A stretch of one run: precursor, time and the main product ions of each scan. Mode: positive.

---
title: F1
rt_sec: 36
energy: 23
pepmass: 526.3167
productMz: [183.1050, 219.9726, 233.0456, 371.2550, 457.0681]
height: [999, 853, 810, 821, 899]

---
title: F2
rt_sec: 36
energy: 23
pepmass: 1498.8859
productMz: [202.0887, 296.1141, 311.2790, 384.9399, 463.9066, 507.1571, 625.2000, 740.2691, 1032.0475, 1037.5292]
height: [999, 571, 646, 551, 792, 712, 600, 614, 763, 675]

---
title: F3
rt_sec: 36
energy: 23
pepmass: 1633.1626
productMz: [161.6950, 214.4973, 340.6835, 357.7135, 629.0190, 692.6234, 803.4911, 1079.3790]
height: [860, 815, 999, 974, 997, 936, 945, 937]

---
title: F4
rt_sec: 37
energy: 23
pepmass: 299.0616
productMz: [54.0581, 72.8908, 83.8669, 121.9568, 201.1732, 256.7568, 290.3232]
height: [942, 929, 856, 999, 911, 923, 963]

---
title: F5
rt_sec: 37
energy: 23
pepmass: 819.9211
productMz: [107.9668, 228.9324, 256.1348, 281.3521, 347.0470, 385.6574, 397.4908, 583.7326]
height: [999, 853, 792, 759, 836, 764, 743, 896]

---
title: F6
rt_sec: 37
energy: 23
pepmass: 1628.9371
productMz: [337.3568, 680.3160, 729.0328, 1299.5796, 1358.5562, 1461.6578]
height: [954, 859, 968, 908, 999, 974]

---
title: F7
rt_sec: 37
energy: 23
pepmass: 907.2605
productMz: [125.8323, 234.9588, 595.3077, 701.6074]
height: [999, 830, 893, 995]

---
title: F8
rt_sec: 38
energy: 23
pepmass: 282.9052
productMz: [138.9523, 180.9615]
height: [797, 999]

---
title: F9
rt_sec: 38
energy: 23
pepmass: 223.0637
productMz: [86.9526, 128.0403, 223.0635]
height: [149, 148, 999]

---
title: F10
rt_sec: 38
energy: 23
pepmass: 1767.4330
productMz: [173.2179, 179.0310, 180.0888, 183.6661, 202.0889, 219.6052, 223.2633, 272.0976, 279.8391, 330.6716, 389.5688, 455.6492, 627.6673, 1595.2457]
height: [616, 584, 669, 645, 999, 717, 644, 602, 591, 583, 632, 600, 689, 678]

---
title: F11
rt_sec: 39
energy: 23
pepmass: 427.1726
productMz: [58.0018, 168.9175, 174.8629, 427.1739]
height: [213, 195, 207, 999]

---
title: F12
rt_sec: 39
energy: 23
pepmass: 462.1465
productMz: [69.0025, 126.1482, 154.1757, 227.8120, 426.1737]
height: [661, 722, 699, 999, 737]

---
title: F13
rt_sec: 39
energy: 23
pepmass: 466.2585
productMz: [60.0558, 64.9748, 84.0239, 103.9940, 308.3300, 427.3417, 448.8025]
height: [808, 798, 999, 975, 850, 858, 854]

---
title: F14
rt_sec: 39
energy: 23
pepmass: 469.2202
productMz: [190.0529, 221.8873, 231.9947, 297.1348, 312.3193, 329.7236, 410.8981, 469.2198]
height: [315, 254, 344, 277, 308, 281, 298, 999]

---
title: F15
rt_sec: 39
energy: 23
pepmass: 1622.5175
productMz: [187.5793, 260.1294, 340.1800, 353.8177, 549.2472, 1002.4289, 1444.5389]
height: [999, 859, 919, 845, 847, 922, 947]

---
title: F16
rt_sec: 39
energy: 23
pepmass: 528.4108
productMz: [80.9741, 82.0020, 102.9246, 214.7975, 217.0529, 249.2102]
height: [999, 887, 922, 987, 936, 991]

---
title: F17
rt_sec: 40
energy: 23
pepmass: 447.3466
productMz: [71.0581, 72.0256, 73.9054, 159.1728, 353.4289, 357.9761, 396.3848]
height: [929, 742, 789, 878, 791, 812, 999]

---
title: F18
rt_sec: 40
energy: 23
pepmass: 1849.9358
productMz: [160.3196, 166.4047, 183.8492, 223.4332, 316.6755]
height: [924, 788, 818, 786, 999]

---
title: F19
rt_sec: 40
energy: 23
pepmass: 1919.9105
productMz: [150.5037, 194.0488, 232.7010, 402.4120, 556.8275, 604.1612, 613.2046, 781.1710, 923.4198, 993.3675, 1501.9269, 1740.6350]
height: [669, 832, 810, 731, 749, 737, 753, 752, 758, 999, 813, 906]

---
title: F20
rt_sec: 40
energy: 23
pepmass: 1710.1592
productMz: [165.7045, 184.6296, 250.7597, 370.8594, 443.9618, 901.4514]
height: [756, 886, 819, 999, 679, 802]

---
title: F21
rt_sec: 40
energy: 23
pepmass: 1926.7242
productMz: [180.3090, 183.8280, 196.1636, 222.6376, 257.6878, 269.9361, 389.2600, 586.7517, 603.7521, 645.5448, 1243.5171, 1256.7349, 1460.5266]
height: [999, 705, 738, 800, 782, 753, 781, 743, 882, 909, 972, 906, 884]

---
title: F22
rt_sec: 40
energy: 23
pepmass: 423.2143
productMz: [59.0340, 177.9043, 274.2695, 423.2143]
height: [85, 87, 100, 999]

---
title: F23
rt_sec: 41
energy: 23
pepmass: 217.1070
productMz: [56.0187, 217.1063]
height: [155, 999]

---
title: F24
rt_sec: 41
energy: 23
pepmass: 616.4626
productMz: [102.2878, 143.6556, 162.5954, 186.3562, 349.8880]
height: [999, 882, 858, 882, 863]

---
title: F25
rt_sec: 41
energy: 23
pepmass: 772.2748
productMz: [147.8876, 167.0187, 367.4231, 369.1723, 703.7023]
height: [829, 819, 999, 877, 955]

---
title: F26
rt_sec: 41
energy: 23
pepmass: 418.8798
productMz: [64.9255, 74.1069, 121.8380, 124.8992, 151.1305, 226.0078, 389.1789]
height: [753, 773, 729, 999, 912, 800, 850]

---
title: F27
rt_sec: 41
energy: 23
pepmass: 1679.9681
productMz: [210.5966, 231.1281, 260.3814, 280.2440, 329.2600, 529.9611, 707.3037, 821.8915, 1043.9005, 1668.3479]
height: [903, 736, 830, 843, 807, 853, 957, 800, 999, 854]

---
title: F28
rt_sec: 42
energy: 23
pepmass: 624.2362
productMz: [68.9377, 126.0631, 291.9659, 548.9212, 584.7153]
height: [915, 806, 906, 789, 999]

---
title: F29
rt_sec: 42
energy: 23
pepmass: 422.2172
productMz: [103.8835, 118.8813, 202.0656, 252.0954, 368.4507, 369.9911]
height: [598, 611, 999, 623, 626, 617]

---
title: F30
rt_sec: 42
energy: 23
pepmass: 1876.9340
productMz: [202.0657, 206.9759, 215.6664, 403.4659, 1002.2386, 1588.9033, 1663.9760, 1791.4061]
height: [999, 647, 574, 724, 678, 755, 668, 665]

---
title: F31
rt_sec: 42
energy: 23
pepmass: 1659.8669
productMz: [163.9500, 185.7055, 187.6867, 224.5516, 251.8460, 387.3079, 532.3857, 606.1516, 881.6174]
height: [797, 922, 846, 864, 840, 999, 992, 844, 890]

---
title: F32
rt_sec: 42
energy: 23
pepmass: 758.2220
productMz: [149.0451, 167.0557, 221.0845, 225.0432, 239.0952, 281.0515, 295.1040, 299.0616, 355.0700, 359.0288, 415.0366, 429.0876, 475.0011, 503.1069]
height: [72, 84, 159, 95, 169, 311, 58, 999, 351, 355, 411, 488, 51, 527]

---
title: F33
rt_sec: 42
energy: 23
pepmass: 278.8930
productMz: [54.0112, 69.9425, 85.9598, 115.0653, 117.0157, 224.1735, 274.0241]
height: [774, 858, 775, 798, 999, 868, 725]

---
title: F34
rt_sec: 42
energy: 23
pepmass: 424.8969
productMz: [75.0245, 163.9780]
height: [999, 953]

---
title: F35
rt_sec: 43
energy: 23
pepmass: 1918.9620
productMz: [176.4829, 759.3542, 838.5593, 868.3612, 990.0491, 1151.7321, 1619.3749]
height: [779, 898, 993, 915, 939, 999, 883]

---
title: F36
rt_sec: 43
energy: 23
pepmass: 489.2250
productMz: [183.1208, 325.0184, 378.9140, 439.7634, 489.2245]
height: [63, 74, 71, 72, 999]

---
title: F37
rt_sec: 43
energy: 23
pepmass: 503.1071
productMz: [59.9813, 167.0551, 180.9562, 281.0518, 299.0618, 359.0284, 385.2167, 415.0363]
height: [220, 287, 193, 231, 999, 265, 199, 612]

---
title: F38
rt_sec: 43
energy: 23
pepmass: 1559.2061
productMz: [156.4846, 160.9249, 183.3697, 270.7898, 282.2919, 366.3429, 389.5895, 420.4369, 427.4747, 463.6026, 1132.6254]
height: [712, 866, 804, 830, 999, 959, 871, 788, 728, 875, 859]

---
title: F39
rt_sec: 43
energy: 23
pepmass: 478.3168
productMz: [66.9101, 123.0995, 202.0654, 222.8550, 297.3423]
height: [474, 565, 999, 508, 560]

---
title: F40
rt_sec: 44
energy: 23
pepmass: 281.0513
productMz: [151.1208, 228.9368, 281.0512]
height: [352, 392, 999]

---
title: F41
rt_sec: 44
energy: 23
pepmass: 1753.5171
productMz: [156.0462, 211.7960, 288.2626, 298.3225, 1073.6472]
height: [899, 788, 682, 750, 999]

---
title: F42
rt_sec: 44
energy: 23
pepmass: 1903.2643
productMz: [219.4496, 361.1762, 540.2707, 567.9312, 614.1241, 775.4511, 854.6066, 1005.0632, 1011.4672, 1811.8209]
height: [806, 803, 762, 999, 774, 762, 779, 854, 806, 913]

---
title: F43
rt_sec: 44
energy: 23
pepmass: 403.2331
productMz: [63.0198, 66.0857, 124.8745, 189.0100]
height: [853, 785, 999, 883]

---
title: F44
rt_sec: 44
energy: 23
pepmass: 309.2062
productMz: [76.9711, 108.9314, 126.7859, 169.6686, 176.2538, 259.0286]
height: [999, 910, 908, 774, 803, 986]

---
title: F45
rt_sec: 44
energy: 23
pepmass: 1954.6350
productMz: [193.3022, 204.7260, 351.8448, 1579.3000, 1883.2048]
height: [822, 756, 822, 904, 999]

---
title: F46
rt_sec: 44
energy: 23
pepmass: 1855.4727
productMz: [170.5199, 185.1474, 211.8269, 221.9406, 276.3374, 400.9578, 636.6335, 1091.6376, 1590.4030]
height: [768, 812, 999, 800, 839, 848, 808, 949, 924]

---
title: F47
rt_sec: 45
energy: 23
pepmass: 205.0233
productMz: [88.9781, 156.1776, 166.0334, 201.1981, 205.0233]
height: [201, 100, 112, 108, 999]

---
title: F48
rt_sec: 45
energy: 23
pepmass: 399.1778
productMz: [60.9807, 76.9781, 149.1958, 399.1779]
height: [29, 29, 28, 999]

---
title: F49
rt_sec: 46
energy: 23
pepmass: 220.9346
productMz: [62.9884, 90.9766, 126.9204, 203.0850]
height: [150, 999, 178, 963]

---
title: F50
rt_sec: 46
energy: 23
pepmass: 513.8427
productMz: [76.0263, 92.0709, 154.9997, 291.1245, 335.7704, 391.7994]
height: [999, 791, 861, 722, 788, 806]

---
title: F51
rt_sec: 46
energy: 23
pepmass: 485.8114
productMz: [57.0613, 58.0168, 93.0141, 95.0792, 101.1123, 259.0161, 405.9362, 447.2485]
height: [800, 830, 763, 979, 873, 869, 987, 999]

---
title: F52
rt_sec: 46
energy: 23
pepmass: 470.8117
productMz: [84.9099, 88.9783, 141.0334, 229.0049, 311.2272, 409.7921]
height: [943, 936, 922, 999, 842, 958]

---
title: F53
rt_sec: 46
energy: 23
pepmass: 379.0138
productMz: [54.9252, 66.9684, 76.9069, 94.1120, 143.0231, 185.8133, 267.1613, 332.0764]
height: [844, 964, 822, 811, 754, 732, 999, 766]

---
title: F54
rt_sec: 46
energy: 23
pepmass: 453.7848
productMz: [54.0297, 98.9335, 286.9882]
height: [958, 987, 999]

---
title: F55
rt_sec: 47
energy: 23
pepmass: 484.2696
productMz: [149.0466, 220.2003, 406.3077, 406.8046, 484.2742]
height: [400, 433, 484, 423, 999]

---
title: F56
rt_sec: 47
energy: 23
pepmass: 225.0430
productMz: [93.9949, 118.8787, 165.9533, 225.0431]
height: [256, 294, 248, 999]

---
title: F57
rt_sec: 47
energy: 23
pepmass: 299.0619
productMz: [53.0176, 58.0846, 63.9302, 225.1268, 292.8497]
height: [999, 889, 873, 874, 943]

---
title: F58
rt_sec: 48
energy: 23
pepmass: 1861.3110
productMz: [287.9742, 307.7720, 450.3931, 751.6052, 795.2038, 1316.7249, 1537.7423, 1762.9227]
height: [760, 790, 827, 899, 954, 999, 859, 953]

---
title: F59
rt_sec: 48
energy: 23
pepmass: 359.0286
productMz: [95.9644, 96.0779, 168.0933, 221.2321, 260.1042, 342.1076]
height: [789, 799, 825, 784, 839, 999]

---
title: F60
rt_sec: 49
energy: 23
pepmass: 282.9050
productMz: [88.9780, 132.1575, 225.9057]
height: [999, 915, 875]

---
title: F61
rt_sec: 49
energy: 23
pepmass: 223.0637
productMz: [194.8194, 223.0637]
height: [134, 999]

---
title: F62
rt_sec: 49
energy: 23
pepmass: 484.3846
productMz: [81.8938, 82.8932, 133.0863, 201.2261]
height: [726, 999, 801, 965]

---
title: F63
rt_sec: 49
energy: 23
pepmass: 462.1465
productMz: [50.1962, 54.3850, 86.3676, 104.2289, 139.5165, 168.3408, 202.0656, 232.0013]
height: [578, 551, 624, 597, 651, 613, 999, 557]

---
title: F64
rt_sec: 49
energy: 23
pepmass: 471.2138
productMz: [85.1008, 129.1296, 463.8395, 471.2158]
height: [185, 230, 194, 999]

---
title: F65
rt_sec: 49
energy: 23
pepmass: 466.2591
productMz: [50.7467, 51.3555, 52.2574, 52.9734, 66.5329, 68.5710, 95.8142, 104.4349, 148.2956, 215.3583, 272.8604, 282.4572, 308.5284]
height: [787, 840, 898, 903, 843, 999, 962, 811, 830, 809, 984, 903, 952]

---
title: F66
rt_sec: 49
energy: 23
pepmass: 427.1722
productMz: [52.8327, 57.0820, 72.7237, 78.3705, 83.8351, 98.2005, 100.4450, 113.1901, 135.8736, 260.5829, 427.1737]
height: [157, 163, 158, 146, 152, 161, 184, 148, 143, 150, 999]

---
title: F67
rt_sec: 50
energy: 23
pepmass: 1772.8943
productMz: [212.1247, 316.1848, 355.1179, 384.9911, 390.7212, 404.2985, 460.7029, 479.7162, 690.6594, 754.9427, 870.5656, 930.5050, 1209.3633, 1765.4496]
height: [953, 840, 913, 999, 920, 856, 878, 861, 889, 979, 931, 873, 845, 986]

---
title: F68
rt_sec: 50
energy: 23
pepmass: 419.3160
productMz: [54.9687, 59.0755, 79.9363, 88.9781, 96.9137, 209.2655, 220.2106, 342.0666, 350.0131, 366.2567]
height: [638, 719, 691, 999, 660, 743, 667, 852, 700, 670]

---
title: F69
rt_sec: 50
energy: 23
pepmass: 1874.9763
productMz: [155.2183, 181.1825, 213.7010, 295.6262, 1049.8636, 1334.4375, 1665.9382, 1791.2036, 1825.5559]
height: [706, 768, 843, 812, 999, 901, 787, 938, 792]

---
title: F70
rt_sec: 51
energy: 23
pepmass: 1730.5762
productMz: [202.6822, 205.2101, 282.6275, 413.6815, 1214.2382]
height: [909, 719, 789, 780, 999]

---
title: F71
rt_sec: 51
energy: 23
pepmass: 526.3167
productMz: [69.9133, 74.9713, 105.0688, 188.1863, 319.0353, 337.8570, 351.2314, 423.8354, 467.2832]
height: [833, 831, 721, 890, 842, 912, 816, 999, 854]

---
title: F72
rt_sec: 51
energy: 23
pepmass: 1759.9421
productMz: [164.0344, 173.8050, 174.2994, 199.0406, 273.0406, 398.3566, 589.3961, 607.1954, 852.2484, 1181.4540, 1186.5432, 1431.8564, 1548.4775, 1555.5042]
height: [868, 919, 784, 862, 817, 804, 911, 833, 970, 967, 936, 954, 833, 999]

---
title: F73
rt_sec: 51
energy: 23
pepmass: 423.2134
productMz: [103.1023, 256.7149, 299.9284, 423.2145]
height: [79, 79, 76, 999]

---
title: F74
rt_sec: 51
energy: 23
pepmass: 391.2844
productMz: [51.7984, 72.3606, 72.4473, 82.6310, 114.1096, 138.2029, 142.3439, 149.2524, 208.4636]
height: [865, 910, 845, 999, 936, 835, 895, 884, 952]

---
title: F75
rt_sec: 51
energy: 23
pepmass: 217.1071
productMz: [57.9975, 76.8980, 110.0797, 113.1475, 217.1063]
height: [186, 178, 160, 175, 999]

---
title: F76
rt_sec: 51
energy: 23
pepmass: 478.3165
productMz: [86.8632, 88.9782, 152.0317, 408.2226, 409.9200]
height: [944, 929, 952, 947, 999]

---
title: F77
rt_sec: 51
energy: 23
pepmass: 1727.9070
productMz: [356.3242, 422.6373, 1483.0947, 1595.1571]
height: [999, 974, 940, 977]

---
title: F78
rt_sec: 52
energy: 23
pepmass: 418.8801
productMz: [135.0623, 157.1322, 209.9415, 402.6542]
height: [959, 999, 790, 747]

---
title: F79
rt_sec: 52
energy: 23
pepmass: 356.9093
productMz: [129.1382, 167.1042, 264.7253, 316.0123]
height: [999, 837, 800, 971]

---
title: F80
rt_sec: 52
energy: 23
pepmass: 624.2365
productMz: [89.0846, 295.1031, 442.2983, 554.3260]
height: [633, 999, 709, 697]

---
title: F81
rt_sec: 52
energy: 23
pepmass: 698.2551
productMz: [185.0854, 195.1828, 221.0857, 228.9417, 239.0954, 271.9731, 295.1029, 369.1218, 556.9365]
height: [457, 393, 747, 495, 893, 501, 965, 999, 453]

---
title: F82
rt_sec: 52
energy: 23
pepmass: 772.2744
productMz: [80.9481, 90.9768, 105.9670, 244.0211, 286.8940, 295.1041, 297.1204, 420.4005, 651.9684, 693.6778]
height: [855, 989, 647, 774, 876, 859, 710, 795, 999, 753]

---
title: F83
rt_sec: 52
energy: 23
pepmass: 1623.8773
productMz: [195.9335, 233.5572, 315.6644, 767.1959, 796.0544, 897.2346, 1432.6880, 1614.7672]
height: [749, 719, 752, 751, 811, 850, 999, 907]

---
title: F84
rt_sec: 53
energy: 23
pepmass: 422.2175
productMz: [112.0593, 201.0695, 202.0657, 241.9296, 346.3137, 385.6520]
height: [421, 679, 999, 483, 496, 548]

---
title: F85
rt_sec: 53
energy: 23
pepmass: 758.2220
productMz: [149.0450, 167.0557, 202.0656, 221.0846, 225.0436, 239.0949, 281.0509, 299.0616, 341.0187, 355.0700, 359.0291, 415.0368, 429.0887, 503.1070]
height: [81, 73, 97, 161, 118, 277, 269, 999, 76, 447, 410, 441, 663, 566]

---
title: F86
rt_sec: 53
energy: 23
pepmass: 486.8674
productMz: [84.1128, 98.0969, 182.0159, 260.0679, 385.7781, 410.0703, 426.1739]
height: [799, 791, 787, 838, 999, 808, 850]

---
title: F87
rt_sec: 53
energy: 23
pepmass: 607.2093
productMz: [118.1299, 144.8256, 147.9961, 164.0944, 216.1878, 508.8750, 535.8247]
height: [856, 844, 816, 863, 852, 878, 999]

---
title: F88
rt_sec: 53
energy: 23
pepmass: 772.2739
productMz: [88.9733, 138.8206, 203.0855, 306.2644, 751.3481]
height: [185, 159, 999, 168, 187]

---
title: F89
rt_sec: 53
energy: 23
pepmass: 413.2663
productMz: [50.2885, 60.6348, 73.7371, 87.4002, 103.4773, 107.2330, 109.3879, 110.8365, 140.8450, 143.4378, 185.1831, 413.2662]
height: [227, 210, 248, 187, 218, 200, 222, 215, 250, 200, 217, 999]

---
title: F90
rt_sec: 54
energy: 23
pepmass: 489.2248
productMz: [62.9426, 77.0004, 136.8446, 369.4222, 469.1041, 489.2249]
height: [73, 65, 64, 82, 87, 999]

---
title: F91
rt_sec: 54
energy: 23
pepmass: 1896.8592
productMz: [432.8797, 444.7214, 462.0392, 1361.1635]
height: [762, 999, 784, 931]

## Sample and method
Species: Homo sapiens
Mass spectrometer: Thermo Orbitrap Exploris 240
Study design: Human fibroblasts were infected with HCMV or mock-infected and fed a deuterium-labeled LPC(17:0) tracer or ethanol vehicle. Lipids were extracted at 24, 48 and 72 hours post infection to measure PC synthesis via the Lands cycle.
Strain: HFF-hTERT fibroblasts
Material: cultured fibroblast cells
Treatment: HCMV infection (TB40/E-GFP)
Time: 24 hours post infection
Run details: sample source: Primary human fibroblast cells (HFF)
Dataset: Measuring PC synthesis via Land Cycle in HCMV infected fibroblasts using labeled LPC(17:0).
